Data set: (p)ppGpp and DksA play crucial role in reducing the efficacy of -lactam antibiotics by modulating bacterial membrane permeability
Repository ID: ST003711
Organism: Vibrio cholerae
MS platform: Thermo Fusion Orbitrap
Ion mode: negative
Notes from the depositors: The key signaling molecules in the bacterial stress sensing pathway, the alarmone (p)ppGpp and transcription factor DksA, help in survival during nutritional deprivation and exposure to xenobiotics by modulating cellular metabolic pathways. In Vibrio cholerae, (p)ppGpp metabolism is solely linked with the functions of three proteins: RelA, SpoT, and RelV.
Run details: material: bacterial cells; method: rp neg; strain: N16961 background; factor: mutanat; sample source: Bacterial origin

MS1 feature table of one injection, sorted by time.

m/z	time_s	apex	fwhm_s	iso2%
282.9410	510	1.1e4	117	-
185.0819	510	1.1e4	167	-
317.8925	510	9.5e3	55	-
154.9924	510	9.5e3	53	-
599.8711	510	9.1e3	85	-
248.9994	510	7.2e3	43	-
424.9118	510	5.7e3	25	-
163.0400	510	5.4e3	14	-
307.0026	512	2.1e4	37	-
255.0263	512	1.8e4	48	-
360.2394	512	1.6e4	11	-
440.8893	512	1.1e4	78	-
345.0182	512	9.1e3	43	-
346.9974	512	8.2e3	48	-
128.9496	512	7.2e3	12	-
268.9852	513	2.9e4	34	-
395.9088	513	2.7e4	162	-
274.9962	513	2.5e4	36	-
334.9975	513	1.4e4	75	-
361.0130	513	8.4e3	28	-
315.8777	513	5.8e3	23	-
121.9439	515	3.3e4	131	-
288.9918	515	3.0e4	66	-
300.9915	515	3.0e4	30	-
286.9762	515	2.8e4	20	-
447.1298	515	2.2e4	7	-
255.9220	515	2.1e4	147	-
368.8898	515	1.7e4	112	-
287.0325	515	1.5e4	64	-
315.0277	515	1.1e4	37	-
340.8996	515	9.9e3	149	-
486.9034	515	9.8e3	105	-
313.8807	515	9.2e3	69	-
393.9758	515	7.9e3	28	-
324.0125	515	6.3e3	46	-
257.0019	517	2.1e4	48	-
236.9957	517	2.0e4	55	-
319.0387	517	1.9e4	62	-
174.9987	517	1.6e4	20	-
170.9874	517	1.5e4	53	-
91.0142	517	1.5e4	50	-
207.0050	517	1.4e4	76	-
233.0044	517	1.4e4	57	-
271.0175	517	1.4e4	46	-
342.0081	517	1.3e4	39	-
195.0050	517	1.3e4	44	-
251.0114	517	1.1e4	52	-
335.0339	517	9.3e3	41	-
281.0057	517	9.2e3	41	-
367.9068	517	7.4e3	108	-
187.9344	517	6.8e3	36	-
152.0352	519	2.9e4	11	-
269.0020	519	2.5e4	57	-
227.0113	519	1.8e4	76	-
321.0183	519	1.6e4	50	-
170.8708	519	7.0e3	14	-
271.0012	520	2.5e4	69	-
351.0449	520	1.8e4	46	-
253.0106	520	1.3e4	60	-
216.9372	520	1.2e4	69	-
284.9806	520	1.1e4	57	-
249.9640	520	1.0e4	85	-
90.9955	520	8.5e3	11	-
219.0051	520	8.0e3	55	-
357.9946	520	7.8e3	16	-
146.9828	520	6.8e3	25	-
323.9095	522	2.9e4	151	-
263.0122	522	2.2e4	36	-
218.9887	522	1.9e4	41	-
278.9912	522	1.8e4	11	-
285.0169	522	1.4e4	60	-
309.0145	522	1.2e4	48	-
113.9260	522	1.1e4	71	-
343.9788	522	1.0e4	12	-
372.9018	522	7.9e3	82	-
228.9636	522	7.4e3	67	-
242.9862	524	3.3e4	28	-
339.0089	524	3.3e4	43	-
260.9967	524	3.2e4	28	-
369.0355	524	3.1e4	52	-
252.9907	524	2.9e4	52	-
294.9988	524	2.0e4	30	-
397.0305	524	1.5e4	43	-
269.0219	524	1.1e4	36	-
114.9897	524	1.1e4	99	-
301.0482	524	9.7e3	39	-
239.0113	524	7.1e3	41	-
289.0080	526	3.3e4	52	-
311.0132	526	3.1e4	32	-
383.0150	526	3.0e4	52	-
202.9937	526	2.0e4	43	-
343.0027	526	1.8e4	12	-
300.9024	526	1.5e4	115	-
311.9437	526	1.2e4	85	-
313.0121	526	1.2e4	48	-
342.0025	526	1.0e4	20	-
375.9852	526	9.9e3	51	-
347.0337	526	9.5e3	27	-
386.0093	526	8.7e3	23	-
292.9870	527	2.7e4	34	-
243.9563	527	1.8e4	137	-
300.9687	527	1.1e4	9	-
181.9174	527	8.9e3	199	-
212.9981	527	8.7e3	20	-
298.8876	527	7.8e3	76	-
218.9887	529	2.0e4	27	-
353.0245	529	1.8e4	55	-
317.0230	529	1.7e4	66	-
349.0293	529	1.5e4	48	-
200.9980	529	1.3e4	34	-
430.9284	529	1.3e4	91	-
279.1273	529	1.2e4	9	-
378.9840	529	7.5e3	21	-
446.9061	531	3.1e4	169	-
313.1196	531	2.5e4	16	-
543.2132	531	2.1e4	78	-
327.0051	531	1.9e4	27	-
582.8810	531	1.6e4	124	-
298.9964	531	1.4e4	62	-
224.9793	531	1.3e4	11	-
243.0062	531	1.2e4	66	-
436.8772	531	1.2e4	108	-
396.9944	531	1.1e4	37	-
166.9243	531	1.1e4	99	-
393.8939	531	8.8e3	16	-
364.8780	531	8.2e3	30	-
324.9931	533	2.6e4	50	-
223.0969	533	2.3e4	11	-
347.0136	533	2.0e4	62	-
463.0214	533	1.9e4	89	-
459.8844	533	1.6e4	117	-
265.0108	533	1.5e4	52	-
301.0077	533	1.5e4	52	-
92.9278	533	1.4e4	123	-
297.0169	533	1.4e4	48	-
403.9997	533	1.1e4	23	-
289.0281	533	1.0e4	21	-
325.0290	533	9.0e3	12	-
303.0074	535	3.1e4	68	-
215.9218	535	2.8e4	107	-
371.0150	535	2.7e4	57	-
322.9773	535	2.5e4	30	-
267.0063	535	2.3e4	53	-
229.0095	535	1.7e4	20	-
235.0001	535	1.5e4	66	-
572.8523	535	9.3e3	73	-
367.0402	535	8.1e3	16	-
315.0075	536	3.1e4	57	-
469.9131	536	3.0e4	130	-
394.9763	536	2.7e4	11	-
250.9950	536	2.4e4	57	-
447.0274	536	2.4e4	55	-
255.0062	536	2.2e4	39	-
94.9948	536	1.9e4	64	-
537.9006	536	1.9e4	131	-
401.0418	536	1.9e4	48	-
365.0246	536	1.9e4	53	-
91.0138	536	1.5e4	11	-
197.0031	536	1.3e4	11	-
275.0123	536	1.2e4	28	-
571.2447	536	9.0e3	46	-
287.0125	538	3.0e4	45	-
343.0194	538	2.8e4	37	-
514.8935	538	2.5e4	142	-
398.9902	538	2.3e4	48	-
391.8969	538	2.0e4	130	-
254.9863	538	1.9e4	34	-
417.1558	538	1.7e4	18	-
220.9843	538	1.7e4	34	-
379.9312	538	1.7e4	94	-
270.9812	538	1.6e4	32	-
321.0143	538	1.5e4	48	-
325.9065	538	1.4e4	73	-
605.8883	538	1.2e4	78	-
274.9924	540	3.3e4	32	-
344.9966	540	3.3e4	43	-
442.8941	540	2.4e4	84	-
316.9870	540	2.1e4	37	-
348.9932	540	2.0e4	57	-
240.9288	540	1.9e4	119	-
510.8815	540	1.9e4	89	-
261.1135	540	1.5e4	9	-
301.0281	540	1.1e4	14	-
533.0252	540	1.0e4	21	-
198.9316	540	9.1e3	44	-
286.9923	542	2.6e4	39	-
477.0380	542	1.3e4	39	-
359.9930	542	1.2e4	9	-
277.0114	542	1.2e4	32	-
334.9774	542	1.2e4	48	-
248.9793	542	1.2e4	36	-
329.0231	542	9.9e3	48	-
272.9968	544	3.4e4	52	-
335.0137	544	3.1e4	69	-
307.0185	544	2.7e4	36	-
339.0049	544	2.6e4	45	-
221.0820	544	2.4e4	9	-
174.0019	544	2.2e4	181	-
175.9687	544	1.9e4	261	-
402.9850	544	1.2e4	46	-
